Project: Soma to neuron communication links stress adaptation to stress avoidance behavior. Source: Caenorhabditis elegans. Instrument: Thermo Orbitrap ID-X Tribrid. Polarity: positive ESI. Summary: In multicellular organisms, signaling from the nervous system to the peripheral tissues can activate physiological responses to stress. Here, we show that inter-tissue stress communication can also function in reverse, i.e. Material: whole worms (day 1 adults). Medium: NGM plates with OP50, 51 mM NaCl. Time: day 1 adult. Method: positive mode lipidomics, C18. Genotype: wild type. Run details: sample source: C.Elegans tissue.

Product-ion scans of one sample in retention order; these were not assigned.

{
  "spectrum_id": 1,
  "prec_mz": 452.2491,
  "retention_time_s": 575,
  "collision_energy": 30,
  "mz": [114.981, 136.058, 213.943, 229.770, 230.872, 306.884, 385.018],
  "intensity": [926, 878, 860, 885, 999, 923, 971]
}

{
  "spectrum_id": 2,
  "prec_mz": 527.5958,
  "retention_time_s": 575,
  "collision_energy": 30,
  "mz": [69.337, 89.059, 145.369, 177.139],
  "intensity": [843, 999, 876, 838]
}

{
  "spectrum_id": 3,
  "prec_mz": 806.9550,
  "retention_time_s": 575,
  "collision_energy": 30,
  "mz": [86.096, 184.073, 185.077],
  "intensity": [32, 999, 37]
}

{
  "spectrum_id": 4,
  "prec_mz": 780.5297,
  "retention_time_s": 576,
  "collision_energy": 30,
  "mz": [86.096, 184.073],
  "intensity": [28, 999]
}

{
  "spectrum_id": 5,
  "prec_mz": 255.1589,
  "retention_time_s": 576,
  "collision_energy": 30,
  "mz": [103.848, 111.043, 195.139, 247.814],
  "intensity": [672, 999, 798, 639]
}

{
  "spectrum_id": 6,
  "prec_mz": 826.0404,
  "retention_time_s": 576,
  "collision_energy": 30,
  "mz": [130.905, 184.073, 285.688, 348.986, 504.348, 524.314, 525.316],
  "intensity": [154, 999, 104, 100, 329, 439, 139]
}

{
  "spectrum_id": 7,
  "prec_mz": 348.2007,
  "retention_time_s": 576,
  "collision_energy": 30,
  "mz": [55.550, 59.049, 73.929, 93.319, 98.456, 107.776, 216.738],
  "intensity": [996, 897, 934, 951, 999, 917, 977]
}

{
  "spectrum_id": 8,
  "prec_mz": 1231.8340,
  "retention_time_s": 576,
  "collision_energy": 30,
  "mz": [146.982, 181.207, 184.074, 279.792, 336.162, 339.293, 637.909, 645.486, 646.489, 656.471, 769.476, 828.550, 829.569],
  "intensity": [458, 139, 197, 161, 134, 172, 148, 999, 563, 181, 459, 310, 151]
}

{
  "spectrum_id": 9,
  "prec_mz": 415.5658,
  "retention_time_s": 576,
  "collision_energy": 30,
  "mz": [69.907, 91.983, 94.064, 119.085, 145.810, 289.310],
  "intensity": [604, 596, 663, 999, 811, 653]
}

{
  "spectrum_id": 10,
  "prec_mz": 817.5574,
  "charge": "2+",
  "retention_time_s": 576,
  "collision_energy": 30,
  "mz": [173.250, 184.052, 184.073, 185.077, 524.320, 601.520, 612.505, 633.485, 634.487, 645.489, 646.489, 758.485, 769.482, 804.567, 817.562, 828.555, 829.542, 1394.101],
  "intensity": [41, 62, 999, 53, 80, 71, 77, 70, 277, 261, 103, 151, 98, 38, 138, 134, 37, 44]
}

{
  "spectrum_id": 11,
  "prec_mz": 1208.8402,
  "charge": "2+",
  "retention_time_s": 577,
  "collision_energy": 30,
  "mz": [184.073, 217.704, 244.533, 258.791, 381.396, 441.221, 504.355, 524.318, 597.104, 621.490, 645.490, 769.481, 770.483, 804.543, 806.562, 807.568, 828.559, 1392.118],
  "intensity": [999, 58, 68, 60, 62, 54, 83, 148, 69, 80, 141, 99, 63, 124, 73, 63, 200, 67]
}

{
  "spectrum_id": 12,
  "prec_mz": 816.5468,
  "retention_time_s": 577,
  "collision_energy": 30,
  "mz": [86.096, 146.982, 184.073, 611.503, 633.484, 634.493, 645.484, 757.482, 816.554],
  "intensity": [298, 999, 532, 227, 941, 86, 111, 322, 209]
}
